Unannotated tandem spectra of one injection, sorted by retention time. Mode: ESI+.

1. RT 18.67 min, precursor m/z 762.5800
strong (>30%): 186.013 185.026 184.017
medium (5-30%): 187.027
weak (<5%): 188.094

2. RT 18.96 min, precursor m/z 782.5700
strong (>30%): 722.448 183.999
medium (5-30%): 723.411 721.596 598.431
weak (<5%): 599.425 597.470 526.325 496.289 184.849

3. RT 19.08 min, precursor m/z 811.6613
strong (>30%): 753.571 184.015
medium (5-30%): 186.002 185.018
weak (<5%): 548.395

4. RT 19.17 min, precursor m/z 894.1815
strong (>30%): 876.929 787.009 770.976
medium (5-30%): 860.964 859.107 844.994 786.265
weak (<5%): 878.027 875.253 756.955

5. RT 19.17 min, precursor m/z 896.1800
strong (>30%): 878.934 788.965
medium (5-30%): 877.581 863.030 860.995 847.116 788.257 773.010 772.192
weak (<5%): 771.081

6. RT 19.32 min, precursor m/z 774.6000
strong (>30%): 520.279 184.001
medium (5-30%): 742.501 390.181 186.010 185.021
weak (<5%): 715.508 650.557 388.271 385.226

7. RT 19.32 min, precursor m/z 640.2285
strong (>30%): 237.138
medium (5-30%): 371.044 311.073
weak (<5%): 533.149 519.086 459.140 385.071 369.038 355.036 207.044

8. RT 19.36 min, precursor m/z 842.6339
strong (>30%): 784.565 783.528 183.985
medium (5-30%): 657.640 550.350
weak (<5%): 788.439 782.551 767.668 659.563 462.380

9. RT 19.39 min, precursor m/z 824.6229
strong (>30%): 184.073
medium (5-30%): 806.492 640.623 477.133 474.225 303.171 218.201 198.088 185.077 123.154

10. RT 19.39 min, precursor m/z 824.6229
strong (>30%): 792.461 766.459 765.486 544.236
medium (5-30%): 807.468 764.420 570.277 198.029 183.988
weak (<5%): 806.695

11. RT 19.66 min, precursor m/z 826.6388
strong (>30%): 768.615 767.412
medium (5-30%): 804.736 796.569 794.647 641.820 585.345 500.498 464.342 184.071

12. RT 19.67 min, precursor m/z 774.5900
strong (>30%): 184.028
medium (5-30%): 390.271 186.033 185.050
weak (<5%): 756.626 745.081 731.517 730.516 715.509 385.356

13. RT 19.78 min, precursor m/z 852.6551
strong (>30%): 852.657 794.547
medium (5-30%): 835.541 834.590 833.637 817.606 793.531 792.473 754.678 490.330

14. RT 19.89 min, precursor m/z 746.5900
strong (>30%): 703.427 184.017
medium (5-30%): 605.422 386.193 186.012 185.014
weak (<5%): 704.150 623.478 481.227 463.222

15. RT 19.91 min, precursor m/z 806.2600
strong (>30%): 237.079
medium (5-30%): 311.097 239.075 238.079 184.073
weak (<5%): 313.095 312.098 223.064 207.068 163.060

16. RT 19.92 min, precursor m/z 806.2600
strong (>30%): 757.176
medium (5-30%): 756.330 239.087 238.133 237.074
weak (<5%): 754.949 747.496 535.173 533.214 311.113

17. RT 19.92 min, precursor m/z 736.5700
strong (>30%): 184.013
medium (5-30%): 186.077 185.026

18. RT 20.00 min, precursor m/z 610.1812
strong (>30%): 355.069 221.084
medium (5-30%): 415.036 400.984 299.061 285.009 281.051 266.999 149.045 147.065

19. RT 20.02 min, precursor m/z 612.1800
strong (>30%): 357.067 356.070 355.069 221.084
medium (5-30%): 402.981 283.048 281.050 266.999 223.080 149.045

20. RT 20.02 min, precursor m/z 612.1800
strong (>30%): 357.091 356.125 355.119
medium (5-30%): 579.124 221.101
weak (<5%): 373.129 371.121 283.100 282.155 281.079

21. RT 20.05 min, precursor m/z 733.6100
strong (>30%): 184.073
medium (5-30%): 186.077 185.077
weak (<5%): 125.000

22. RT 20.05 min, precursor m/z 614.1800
strong (>30%): 359.015 358.033 357.037
medium (5-30%): 581.096 373.091 356.055 355.061 283.004
weak (<5%): 374.107 223.039

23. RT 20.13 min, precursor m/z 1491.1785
strong (>30%): 943.557 760.529 731.517
medium (5-30%): 774.554
weak (<5%): 914.602 884.640 863.711 745.643 713.537

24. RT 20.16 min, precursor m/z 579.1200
strong (>30%): 417.007 356.935 354.972 283.008 281.034 223.060 221.018
medium (5-30%): 491.056 490.070 222.092

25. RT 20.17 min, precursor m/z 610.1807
strong (>30%): 355.069 221.084
medium (5-30%): 415.036 400.984 299.061 285.009 281.051 266.998 149.045 147.065

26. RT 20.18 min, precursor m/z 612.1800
strong (>30%): 357.067 356.070 355.069 221.084
medium (5-30%): 417.033 402.981 281.050 266.998 223.080 149.044

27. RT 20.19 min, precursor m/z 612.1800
strong (>30%): 357.080 356.094 355.105
medium (5-30%): 579.104 221.071
weak (<5%): 373.093 371.085 283.064 281.052 223.088

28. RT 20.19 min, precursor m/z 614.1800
strong (>30%): 359.064 358.067 357.067
medium (5-30%): 404.979 356.070 355.069 287.006 283.047 223.080 221.084

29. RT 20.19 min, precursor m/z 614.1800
strong (>30%): 358.983 358.008 356.994
medium (5-30%): 597.063 581.015 373.076 356.002 355.004 222.988
weak (<5%): 283.005

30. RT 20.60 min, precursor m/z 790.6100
strong (>30%): 186.077 185.077 184.073
medium (5-30%): 187.081
weak (<5%): 188.081 125.000

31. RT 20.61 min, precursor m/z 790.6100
strong (>30%): 185.961 184.957 183.961
medium (5-30%): 186.986
weak (<5%): 526.290 188.056

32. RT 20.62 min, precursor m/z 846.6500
strong (>30%): 809.565 808.551 788.544 183.998
medium (5-30%): 787.564
weak (<5%): 828.716 759.056 757.841 661.644 506.449

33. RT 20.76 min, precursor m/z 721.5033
strong (>30%): 721.494 184.150
medium (5-30%): 704.842 703.388 663.615 596.506 467.183 253.296 186.086 185.023

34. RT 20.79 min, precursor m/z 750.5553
strong (>30%): 607.390 551.327 495.264 184.073
medium (5-30%): 663.453 626.517 604.539 387.288 185.077 146.981

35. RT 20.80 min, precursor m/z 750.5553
strong (>30%): 663.419
medium (5-30%): 626.507 625.507 607.377 364.290 184.062
weak (<5%): 732.512 392.305 390.281 387.430

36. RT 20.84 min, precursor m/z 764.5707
strong (>30%): 404.181 387.178 378.182
medium (5-30%): 746.464 705.359 623.467 479.173 361.173 184.069
weak (<5%): 343.201

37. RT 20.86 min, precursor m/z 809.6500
strong (>30%): 750.507 749.491 184.023
medium (5-30%): 791.597 626.571 625.497

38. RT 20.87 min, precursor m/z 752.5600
strong (>30%): 611.510
medium (5-30%): 734.505 390.271 389.288 364.259 363.275
weak (<5%): 665.487 664.391

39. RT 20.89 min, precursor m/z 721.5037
strong (>30%): 184.073
medium (5-30%): 186.077 185.076
weak (<5%): 515.278 495.228 340.407 245.189 206.194 149.930 124.999

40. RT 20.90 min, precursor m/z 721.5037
strong (>30%): 185.001 184.062
medium (5-30%): 597.461 575.658 480.461 186.119
weak (<5%): 678.513 481.445 479.369 421.247

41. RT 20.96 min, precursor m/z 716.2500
strong (>30%): 239.026 238.042 237.038
medium (5-30%): 609.084 373.073 370.976 357.145 313.095 311.096 206.991

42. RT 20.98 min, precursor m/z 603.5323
strong (>30%): 319.213 267.329 263.197
medium (5-30%): 529.432 249.225 245.278 175.140 163.078 161.026 149.079

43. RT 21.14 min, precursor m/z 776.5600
strong (>30%): 392.181 385.188
medium (5-30%): 758.430 183.974
weak (<5%): 732.382 652.413 651.445 635.464 508.174 294.217

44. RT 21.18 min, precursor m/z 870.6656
strong (>30%): 812.561
medium (5-30%): 811.513
weak (<5%): 852.256 821.399 820.434 810.699 786.684 685.595 490.305 184.042

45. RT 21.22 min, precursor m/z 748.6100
strong (>30%): 184.073
medium (5-30%): 186.077 185.077
weak (<5%): 125.000

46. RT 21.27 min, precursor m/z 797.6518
strong (>30%): 755.391 183.987
medium (5-30%): 780.573 779.589 675.467 657.485 414.183 184.950
weak (<5%): 738.335 505.144

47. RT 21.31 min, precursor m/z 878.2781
strong (>30%): 829.137
medium (5-30%): 828.277 607.085 237.052
weak (<5%): 533.092 385.063 371.080 355.025 311.078 207.020

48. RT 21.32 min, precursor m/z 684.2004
strong (>30%): 429.088 359.028 355.070 341.018 221.084
medium (5-30%): 400.984 281.051 225.043 207.032 149.045

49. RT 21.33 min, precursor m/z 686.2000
strong (>30%): 431.086 361.026 359.028 357.067 355.069 343.015 342.018 341.017 221.084 149.045

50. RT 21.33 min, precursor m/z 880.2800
strong (>30%): 237.079
medium (5-30%): 311.097 239.075 238.080 163.060
weak (<5%): 313.095 312.099 281.051 223.064 207.068

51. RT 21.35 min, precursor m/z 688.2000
strong (>30%): 361.025 357.067 345.012 344.015 343.015 342.017 341.017 223.080 221.084 149.045

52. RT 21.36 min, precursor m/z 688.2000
strong (>30%): 433.046 432.052 431.047
medium (5-30%): 430.064 429.022 359.030 358.044 357.023 356.049 342.992

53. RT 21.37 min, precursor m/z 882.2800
strong (>30%): 239.075 238.079 237.079
medium (5-30%): 311.097 240.076 163.060
weak (<5%): 313.095 241.072 223.064 207.068

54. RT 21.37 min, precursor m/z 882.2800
strong (>30%): 833.189
medium (5-30%): 832.472 239.157 238.056 237.064
weak (<5%): 831.214 611.192 610.187 609.181 240.208

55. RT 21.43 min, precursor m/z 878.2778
strong (>30%): 829.180
medium (5-30%): 828.286 607.091 237.087
weak (<5%): 533.166 445.131 371.093 355.155 311.113 207.074

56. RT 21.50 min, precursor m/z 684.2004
strong (>30%): 429.088 359.028 355.069 341.017 221.084
medium (5-30%): 400.984 281.051 225.042 207.032 149.045

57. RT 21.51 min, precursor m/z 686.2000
strong (>30%): 431.085 361.026 359.027 357.067 355.069 343.015 342.017 341.017 221.084 149.044

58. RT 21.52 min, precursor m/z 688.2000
strong (>30%): 361.025 357.067 345.012 344.015 343.015 342.018 341.017 221.084 149.045
medium (5-30%): 223.080

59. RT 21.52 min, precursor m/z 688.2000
strong (>30%): 433.052 432.052 431.073 430.060
medium (5-30%): 429.086 359.061 357.068 356.076 345.073 342.983

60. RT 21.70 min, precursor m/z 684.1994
strong (>30%): 359.028 355.069 341.017 221.084
medium (5-30%): 429.088 400.984 281.050 225.042 149.044 147.065

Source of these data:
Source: Homo sapiens
MS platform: LTQ Velos ETD
Sample: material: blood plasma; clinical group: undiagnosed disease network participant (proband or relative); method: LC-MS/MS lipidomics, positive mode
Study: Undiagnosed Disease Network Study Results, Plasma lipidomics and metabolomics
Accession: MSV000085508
